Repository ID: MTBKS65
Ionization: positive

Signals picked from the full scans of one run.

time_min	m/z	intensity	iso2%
36.73	126.541	1.6e4	-
36.73	469.339	1.0e4	-
36.76	381.035	2.2e4	-
36.76	189.018	1.4e4	-
36.76	861.341	1.1e4	-
36.78	309.997	1.5e4	-
36.84	382.029	2.0e4	-
36.87	612.207	2.2e4	-
36.90	308.000	2.0e4	-
36.90	117.590	1.0e4	-
36.90	559.362	9.5e3	-
36.93	381.035	2.8e4	-
36.96	117.589	1.2e4	-
36.96	559.341	8.3e3	-
36.96	611.262	8.0e3	-
36.99	810.452	1.1e4	-
36.99	405.460	6.2e3	-
37.02	812.415	1.1e4	-
37.02	834.406	9.4e3	-
37.06	382.029	1.9e4	-
37.06	405.447	9.3e3	-
37.09	1132.737	1.9e4	-
37.09	1118.763	9.5e3	-
37.12	628.195	7.7e3	-
37.12	142.097	6.5e3	-
37.15	223.482	1.4e4	-
37.15	843.454	1.2e4	-
37.15	363.172	8.1e3	-
37.15	727.349	8.1e3	-
37.18	188.016	1.8e4	-
37.21	610.211	1.0e4	-
37.21	476.271	9.1e3	-
37.24	308.000	1.7e4	-
37.24	1141.658	9.8e3	-
37.24	359.260	6.0e3	-
37.28	541.614	1.1e4	-
37.28	405.208	8.6e3	-
37.28	376.287	8.3e3	-
37.28	376.020	6.2e3	-
37.31	381.035	2.7e4	-
37.31	379.044	1.0e4	-
37.38	1119.767	9.0e3	-
37.41	343.266	9.2e3	-
37.41	561.841	8.8e3	-
37.41	810.954	7.3e3	-
37.45	143.118	9.5e3	-
37.45	1118.795	8.0e3	-
37.45	378.017	6.0e3	-
37.48	612.289	1.0e4	-
37.48	1120.648	8.1e3	-
37.48	377.046	7.8e3	-
37.51	249.206	1.9e4	-
37.51	812.419	1.5e4	-
37.51	811.439	9.1e3	-
37.51	559.340	8.0e3	-
37.51	562.344	7.5e3	-
37.54	518.306	2.6e4	-
37.54	518.317	2.3e4	-
37.54	518.333	1.9e4	-
37.54	540.604	1.5e4	-
37.54	117.590	1.4e4	-
37.54	540.622	8.2e3	-
37.57	381.026	1.1e4	-
37.61	726.393	9.4e3	-
37.61	405.201	6.7e3	-
37.64	1118.645	2.3e4	-
37.64	551.330	6.0e3	-
37.67	559.864	5.6e3	-
37.70	812.420	1.0e4	-
37.74	189.015	1.4e4	-
37.74	143.118	1.1e4	-
37.74	611.262	9.6e3	-
37.74	189.020	6.4e3	-
37.74	469.361	5.6e3	-
37.77	304.646	1.1e4	-
37.77	463.130	9.3e3	-
37.81	381.035	2.9e4	-
37.81	249.206	1.9e4	-
37.81	727.381	5.3e3	-
37.87	308.000	2.1e4	-
37.87	188.021	1.1e4	-
37.87	1124.754	6.9e3	-
37.87	376.022	5.7e3	-
37.94	382.029	2.3e4	-
37.94	309.997	1.7e4	-
37.94	561.840	8.9e3	-
37.94	198.185	6.2e3	-
38.00	188.019	2.0e4	-
38.00	315.092	1.3e4	-
38.00	628.194	8.4e3	-
38.04	463.130	1.1e4	-
38.04	1118.764	1.0e4	-
38.04	469.347	9.5e3	-
38.07	389.111	1.4e4	-
38.11	188.016	2.2e4	-
38.11	189.018	1.5e4	-
38.11	376.288	9.2e3	-
38.11	609.234	8.0e3	-
38.14	480.157	1.4e4	-
38.14	223.483	9.9e3	-
38.17	811.376	2.2e4	-
38.17	198.185	6.7e3	-
38.20	405.208	9.7e3	-
38.24	188.019	1.7e4	-
38.24	1141.656	1.3e4	-
38.24	559.363	1.1e4	-
38.24	811.878	1.0e4	-
38.24	609.316	8.6e3	-
38.27	551.330	7.4e3	-
38.30	382.029	2.4e4	-
38.30	315.093	1.3e4	-
38.34	267.236	1.0e4	-
38.34	235.185	6.7e3	-
38.40	253.086	2.2e4	-
38.40	308.000	2.0e4	-
38.40	540.938	1.1e4	-
38.40	1124.723	1.1e4	-
38.40	327.271	9.6e3	-
38.44	188.019	1.9e4	-
38.44	843.453	6.2e3	-
38.44	611.261	4.9e3	-
38.47	188.016	2.3e4	-
38.47	304.641	2.2e4	-
38.47	304.634	2.0e4	-
38.50	382.029	2.4e4	-
38.50	309.997	1.7e4	-
38.50	315.093	1.4e4	-
38.50	189.019	9.6e3	-
38.50	1101.764	8.2e3	-
38.50	142.097	7.9e3	-
38.53	811.902	1.0e4	-
38.53	405.452	7.5e3	-
38.57	551.853	2.5e4	-
38.57	249.206	1.7e4	-
38.57	541.615	1.1e4	-
38.60	117.591	1.1e4	-
38.60	223.488	1.0e4	-
38.60	363.170	9.4e3	-
38.60	304.645	7.5e3	-
38.60	381.026	4.8e3	-
38.67	253.086	1.6e4	-
38.67	493.116	8.7e3	-
38.70	309.997	1.8e4	-
38.70	189.015	1.5e4	-
38.70	189.018	1.3e4	-
38.70	812.420	9.3e3	-
38.73	380.022	2.4e4	-
38.73	818.412	2.1e4	-
38.73	389.111	1.8e4	-
38.73	224.185	1.6e4	-
38.73	1123.850	8.5e3	-
38.76	405.196	1.7e4	-
38.76	117.590	1.2e4	-
38.76	327.270	1.1e4	-
38.76	223.486	9.9e3	-
38.79	463.130	1.6e4	-
38.79	380.039	1.3e4	-
38.79	611.276	6.9e3	-
38.83	188.016	2.3e4	-
38.83	249.206	1.7e4	-
38.83	143.118	1.1e4	-
38.83	540.622	9.2e3	-
38.83	810.955	7.0e3	-
38.86	495.113	1.5e4	-
38.86	610.305	1.1e4	-
38.86	345.281	9.4e3	-
38.90	308.000	1.9e4	-
38.96	381.035	2.9e4	-
38.96	726.376	1.2e4	-
38.96	727.347	1.1e4	-
38.96	224.185	1.1e4	-
39.00	308.000	1.9e4	-
39.00	818.913	1.4e4	-
39.00	611.263	7.8e3	-
39.00	811.877	6.9e3	-
39.03	117.589	1.5e4	-
39.03	405.447	1.5e4	-
39.07	189.018	1.1e4	-
39.07	811.440	8.7e3	-
39.07	540.956	5.0e3	-
39.10	249.206	1.9e4	-
39.10	405.201	8.3e3	-
39.13	382.029	2.6e4	-
39.17	1123.749	7.4e3	-
39.20	253.086	1.7e4	-
39.20	609.316	4.7e3	-
39.24	188.016	1.9e4	-
39.24	376.287	7.9e3	-
39.24	1119.796	7.5e3	-
39.27	308.000	2.1e4	-
39.27	811.902	1.1e4	-
39.33	405.209	8.5e3	-
39.33	117.591	6.9e3	-
39.36	382.029	2.5e4	-
39.39	188.019	1.9e4	-
39.39	1118.762	9.0e3	-
39.43	189.015	1.6e4	-
39.43	309.997	1.6e4	-
39.43	1101.736	1.2e4	-
39.43	253.086	1.2e4	-
39.43	405.447	9.2e3	-
39.46	726.390	9.9e3	-
39.49	610.305	1.0e4	-
39.49	1101.764	7.8e3	-
39.49	561.826	6.4e3	-
39.49	376.020	5.7e3	-
39.53	345.282	1.1e4	-
39.56	309.997	1.8e4	-
39.63	610.274	2.4e4	-
39.63	327.271	1.5e4	-
39.63	812.419	1.2e4	-
39.63	1124.723	1.1e4	-
39.63	223.489	1.1e4	-
39.63	1123.750	8.4e3	-
39.63	540.956	7.6e3	-
39.69	188.016	2.0e4	-
39.69	1495.814	1.6e4	-
39.69	343.266	1.5e4	-
39.69	189.018	1.3e4	-
39.72	249.206	2.0e4	-
39.72	253.086	1.1e4	-
39.72	1102.620	1.1e4	-
39.72	540.927	1.1e4	-
39.72	235.185	1.0e4	-
39.72	1139.571	9.9e3	-
39.72	810.955	9.9e3	-
39.72	495.114	8.5e3	-
39.72	142.097	6.3e3	-
39.76	308.000	2.2e4	-
39.76	380.038	1.8e4	-
39.79	540.604	2.0e4	-
39.79	304.645	1.0e4	-
39.83	382.029	2.4e4	-
39.83	309.997	2.0e4	-
39.83	607.265	1.8e4	-
39.86	235.165	8.0e3	-
39.86	379.045	7.0e3	-
39.89	189.018	1.4e4	-
39.89	327.271	1.3e4	-
39.89	540.939	1.2e4	-
39.89	143.118	9.7e3	-
39.89	561.818	9.6e3	-
39.93	726.345	1.6e4	-
39.96	188.019	1.8e4	-
39.96	1119.649	1.5e4	-
39.96	345.281	1.1e4	-
39.96	545.943	1.0e4	-
39.99	188.016	2.2e4	-
39.99	117.589	1.7e4	-
39.99	541.615	1.5e4	-
39.99	559.342	1.1e4	-
40.03	726.376	1.4e4	-
40.03	379.046	6.6e3	-
40.06	309.997	1.5e4	-
40.06	188.021	1.1e4	-
40.06	451.282	7.9e3	-
40.09	376.287	9.7e3	-
40.13	495.113	7.8e3	-
40.16	249.206	1.5e4	-
40.16	223.489	1.1e4	-
40.16	1101.762	9.1e3	-
40.23	540.622	1.1e4	-
40.23	812.420	8.9e3	-
40.26	341.250	1.3e4	-
40.26	629.192	8.8e3	-
40.30	189.015	1.6e4	-
40.30	223.493	1.4e4	-
40.33	189.020	7.7e3	-
40.36	189.019	1.2e4	-
40.40	551.852	2.6e4	-
40.40	308.000	1.8e4	-
40.40	540.646	5.3e3	-
40.43	382.029	2.5e4	-
40.43	338.341	1.5e4	-
40.46	433.240	2.0e4	-
40.46	249.206	1.5e4	-
40.50	188.016	2.2e4	-
40.50	308.000	1.8e4	-
40.50	1101.736	1.2e4	-
40.53	327.271	1.7e4	-
40.53	446.253	1.5e4	-
40.53	391.284	8.0e3	-
40.53	117.591	6.7e3	-
40.56	790.242	2.8e4	-
40.56	415.200	2.2e4	-
40.56	415.207	2.2e4	-
40.56	432.225	2.2e4	-
40.56	846.443	2.1e4	-
40.56	1124.722	1.1e4	-
40.59	188.019	2.2e4	-
40.59	315.093	1.6e4	-
40.59	810.955	9.3e3	-
40.59	609.235	9.2e3	-
40.66	309.997	1.8e4	-
40.66	249.206	1.3e4	-
40.66	540.604	1.3e4	-
40.69	380.038	1.6e4	-
40.69	812.420	1.1e4	-
40.73	117.590	1.4e4	-
40.73	143.118	1.0e4	-
40.73	405.202	6.2e3	-
40.76	308.000	2.2e4	-
40.76	726.390	8.3e3	-
40.76	540.621	6.8e3	-
40.79	309.997	1.9e4	-
40.79	610.211	9.8e3	-
40.79	188.021	9.7e3	-
40.79	378.017	8.6e3	-
40.83	552.354	1.1e4	-
40.83	1118.764	9.1e3	-
40.86	341.250	1.1e4	-
40.86	304.646	1.1e4	-
40.86	449.266	6.9e3	-
40.89	189.019	1.3e4	-
40.89	235.173	9.8e3	-
40.92	338.341	2.5e4	-
40.92	235.165	8.1e3	-
40.92	551.330	7.2e3	-
40.96	470.357	2.9e4	-
40.99	811.441	5.6e3	-
41.02	380.022	2.3e4	-
41.02	405.209	1.0e4	-
41.02	379.047	6.1e3	-
41.02	338.332	5.3e3	-
41.05	327.271	1.7e4	-
41.05	811.903	1.5e4	-
41.05	359.261	9.4e3	-
41.09	188.019	1.9e4	-
41.09	607.264	1.4e4	-
41.09	1124.722	1.1e4	-
41.12	338.341	2.5e4	-
41.12	249.206	2.0e4	-
41.15	308.000	1.8e4	-
41.15	981.471	1.2e4	-
41.15	1119.767	8.5e3	-
41.19	358.368	2.2e4	-
41.19	610.296	1.5e4	-
41.19	608.267	7.7e3	-
41.19	391.284	7.6e3	-
41.19	378.048	5.6e3	-
41.22	339.345	1.1e4	-
41.25	117.591	5.7e3	-
41.29	188.016	2.3e4	-
41.29	540.604	1.9e4	-
41.29	309.997	1.8e4	-
41.29	454.288	1.4e4	-
41.29	389.111	1.4e4	-
41.29	454.279	1.4e4	-
41.29	811.878	8.9e3	-
41.29	540.621	8.6e3	-
41.32	117.590	1.1e4	-
41.32	224.185	1.1e4	-
41.32	198.185	8.6e3	-
41.32	561.826	8.6e3	-
41.32	189.020	8.6e3	-
41.32	611.263	8.4e3	-
41.32	1101.765	7.3e3	-
41.35	377.047	8.3e3	-
41.35	235.186	8.1e3	-
41.38	537.149	9.6e3	-
41.38	405.200	8.3e3	-
41.38	405.447	8.2e3	-
41.42	309.997	1.9e4	-
41.42	1121.731	1.1e4	-
41.42	834.908	9.0e3	-
41.45	540.928	1.3e4	-
41.45	612.289	1.1e4	-
41.45	540.956	7.2e3	-
41.48	380.037	1.7e4	-
41.48	641.270	1.6e4	-
41.48	812.419	1.4e4	-
41.48	555.175	9.8e3	-
41.48	1104.705	9.5e3	-
41.48	235.188	5.1e3	-
41.52	315.092	1.1e4	-
41.55	117.589	1.3e4	-
41.55	143.118	1.0e4	-
41.58	382.029	2.7e4	-
41.58	610.274	2.2e4	-
41.58	541.261	8.6e3	-
41.62	315.093	1.7e4	-
41.62	495.113	1.2e4	-
41.65	726.345	2.1e4	-
41.65	726.376	1.5e4	-
41.65	338.334	9.3e3	-
41.65	512.272	6.2e3	-
41.68	188.016	2.2e4	-
41.68	236.185	1.3e4	-
41.68	405.201	7.2e3	-
41.71	249.206	1.1e4	-
41.71	376.021	7.4e3	-
41.71	189.019	6.4e3	-
41.71	1120.644	5.1e3	-
41.75	981.474	1.1e4	-
41.78	339.345	1.7e4	-
41.78	559.362	8.5e3	-
41.81	540.604	1.7e4	-
41.81	811.877	8.0e3	-
41.85	341.250	1.2e4	-
41.85	493.117	8.4e3	-
